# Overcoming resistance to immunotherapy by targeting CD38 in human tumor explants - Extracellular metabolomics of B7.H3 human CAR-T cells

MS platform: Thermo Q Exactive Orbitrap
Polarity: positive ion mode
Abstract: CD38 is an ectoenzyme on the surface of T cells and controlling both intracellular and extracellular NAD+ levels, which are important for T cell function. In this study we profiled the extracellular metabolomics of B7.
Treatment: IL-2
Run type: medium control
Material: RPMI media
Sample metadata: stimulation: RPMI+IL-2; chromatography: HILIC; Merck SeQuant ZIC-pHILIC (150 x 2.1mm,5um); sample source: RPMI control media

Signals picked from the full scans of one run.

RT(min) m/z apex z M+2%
5.33 137.004 6.8e5 - -
5.33 252.034 6.5e5 - -
5.33 137.038 6.2e5 - -
5.33 168.069 6.2e5 - -
5.33 137.090 5.6e5 - -
5.33 137.056 4.2e5 - -
5.33 91.054 3.8e5 - -
5.33 232.082 3.5e5 - -
5.33 375.122 3.1e5 - -
5.35 126.066 1.3e6 - -
5.35 132.060 9.9e5 - -
5.35 137.082 8.6e5 - -
5.35 310.113 7.9e5 - -
5.35 450.178 4.6e5 - -
5.35 291.134 3.9e5 - -
5.35 156.102 3.0e5 - -
5.35 266.104 3.0e5 - -
5.37 86.094 9.1e5 - -
5.37 146.060 6.4e5 - -
5.37 340.124 3.0e5 - -
5.38 321.082 4.9e5 - -
5.38 275.158 4.5e5 - -
5.38 86.118 4.3e5 - -
5.38 217.119 3.5e5 - -
5.40 291.170 1.3e6 - -
5.42 132.095 2.3e6 - -
5.42 132.062 2.3e6 - -
5.42 136.076 1.7e6 - -
5.42 132.090 8.4e5 - -
5.42 210.096 8.2e5 - -
5.42 241.082 7.6e5 - -
5.42 217.097 5.6e5 - -
5.42 258.108 5.6e5 - -
5.44 316.137 2.2e6 1 -
5.44 343.064 4.3e5 - -
5.44 304.083 4.3e5 - -
5.46 192.066 1.8e6 - -
5.46 436.162 5.8e5 - -
5.48 87.094 1.1e6 - -
5.48 75.031 3.1e5 - -
5.50 419.219 3.7e5 - -
5.52 144.102 2.6e6 - -
5.52 138.116 1.6e6 - -
5.52 102.066 1.0e6 - -
5.52 329.143 8.3e5 - -
5.52 269.124 6.8e5 - -
5.52 146.980 4.8e5 - -
5.52 420.150 4.8e5 - -
5.52 187.144 4.7e5 - -
5.52 210.080 4.1e5 - -
5.52 321.112 3.9e5 - -
5.52 102.091 3.8e5 - -
5.52 231.074 3.4e5 - -
5.52 240.123 3.0e5 - -
5.54 221.092 2.3e6 1 -
5.54 245.150 1.4e6 - -
5.54 463.158 3.5e5 - -
5.56 132.087 1.2e6 - -
5.56 319.116 7.5e5 - -
5.56 346.150 3.4e5 - -
5.58 285.217 4.6e5 - -
5.58 287.197 4.4e5 - -
5.60 132.118 1.6e6 - -
5.60 132.114 9.4e5 - -
5.60 227.086 5.2e5 - -
5.60 270.145 4.6e5 - -
5.63 76.076 2.7e6 - -
5.63 129.105 3.3e5 - -
5.63 207.077 2.9e5 - -
5.67 244.154 1.5e6 - -
5.67 320.134 1.2e6 1 -
5.67 241.191 4.4e5 - -
5.67 186.113 4.0e5 - -
5.67 214.144 3.5e5 - -
5.67 210.113 3.3e5 - -
5.67 217.118 3.1e5 - -
5.67 125.082 2.9e5 - -
5.69 294.101 1.8e6 1 -
5.69 151.144 9.8e5 - -
5.69 687.215 5.2e5 - -
5.69 204.087 4.6e5 - -
5.69 170.118 4.5e5 - -
5.69 276.090 4.1e5 - -
5.69 115.123 3.4e5 - -
5.69 171.149 3.1e5 - -
5.71 239.139 1.7e6 - -
5.71 174.113 6.3e5 - -
5.71 239.175 5.9e5 - -
5.71 216.123 5.6e5 - -
5.71 198.113 5.3e5 - -
5.71 371.237 4.9e5 - -
5.71 244.118 4.3e5 - -
5.71 168.069 3.9e5 - -
5.71 168.138 3.3e5 - -
5.71 303.228 3.2e5 - -
5.71 314.107 3.1e5 - -
5.71 222.087 3.0e5 - -
5.71 207.124 2.9e5 - -
5.73 158.081 1.1e6 - -
5.73 175.087 3.4e5 - -
5.73 214.071 3.3e5 - -
5.75 172.133 1.7e6 - -
5.75 186.076 4.8e5 - -
5.75 162.076 3.8e5 - -
5.75 100.076 3.8e5 - -
5.75 202.180 3.6e5 - -
5.75 160.061 3.3e5 - -
5.75 142.123 3.1e5 - -
5.75 198.149 2.9e5 - -
5.77 124.087 1.8e6 - -
5.77 213.099 1.7e6 1 -
5.77 370.234 1.7e6 - -
5.77 202.119 4.2e5 - -
5.77 168.077 4.2e5 - -
5.77 85.028 3.3e5 - -
5.77 200.092 3.0e5 - -
5.77 188.092 2.9e5 - -
5.79 194.085 1.2e6 - -
5.79 313.115 7.8e5 - -
5.79 162.113 4.6e5 - -
5.79 237.196 4.2e5 - -
5.79 203.055 4.1e5 - -
5.79 123.055 3.7e5 - -
5.79 142.086 3.4e5 - -
5.79 200.201 3.3e5 - -
5.79 208.064 3.1e5 - -
5.79 155.107 2.9e5 - -
5.81 350.182 1.9e6 1 -
5.81 160.097 1.1e6 - -
5.81 123.041 3.5e5 - -
5.83 112.051 1.8e6 - -
5.84 106.086 1.0e6 - -
5.84 514.312 2.9e5 - -
5.86 193.155 2.6e6 - -
5.86 133.101 3.8e5 - -
5.88 132.066 3.4e5 - -
5.90 132.119 1.4e6 - -
5.90 86.118 6.6e5 - -
5.90 216.059 6.0e5 - -
5.90 118.100 5.5e5 - -
5.90 118.071 4.8e5 - -
5.90 86.105 4.6e5 - -
5.90 326.193 4.2e5 - -
5.90 304.150 3.6e5 - -
5.92 86.101 6.6e5 - -
5.92 319.116 4.3e5 - -
5.94 82.065 8.5e5 - -
5.96 118.122 1.1e6 - -
5.96 118.076 5.6e5 - -
5.96 526.222 5.0e5 - -
5.96 118.095 3.3e5 - -
5.96 134.103 2.9e5 - -
5.98 176.066 2.4e6 - -
5.98 80.050 1.1e6 - -
5.98 132.084 1.1e6 - -
5.98 217.082 9.0e5 - -
5.98 118.100 8.4e5 - -
5.98 119.093 6.6e5 - -
5.98 223.165 6.6e5 - -
5.98 131.937 3.5e5 - -
5.98 156.077 3.2e5 - -
6.00 86.094 2.1e6 - -
6.00 118.072 9.0e5 - -
6.00 329.142 6.7e5 - -
6.00 416.260 5.9e5 - -
6.00 200.201 4.6e5 - -
6.02 231.098 2.1e6 - -
6.02 132.142 2.0e6 - -
6.02 358.197 4.3e5 - -
6.04 134.109 2.4e6 - -
6.04 132.086 1.4e6 - -
6.04 176.140 9.5e5 - -
6.04 135.110 5.7e5 - -
6.04 236.124 3.3e5 - -
6.05 115.076 8.2e5 - -
6.05 156.042 6.4e5 - -
6.05 288.192 6.1e5 - -
6.05 371.237 4.3e5 - -
6.07 291.203 7.3e5 - -
6.07 86.101 4.1e5 - -
6.11 118.095 8.6e5 - -
6.13 118.101 8.1e5 - -
6.13 203.055 4.0e5 - -
6.15 134.035 1.8e6 - -
6.15 118.093 1.3e6 - -
6.15 248.149 1.1e6 - -
6.15 86.100 1.1e6 - -
6.15 276.108 8.9e5 - -
6.15 132.064 7.3e5 - -
6.15 156.058 4.1e5 - -
6.15 201.168 3.6e5 - -
6.19 510.221 3.0e5 - -
6.21 150.052 2.0e6 - -
6.21 188.078 9.4e5 - -
6.21 337.162 4.9e5 - -
6.21 115.054 3.6e5 - -
6.21 171.028 3.5e5 - -
6.21 193.134 2.9e5 - -
6.23 128.954 2.0e6 - -
6.23 273.160 1.4e6 1 -
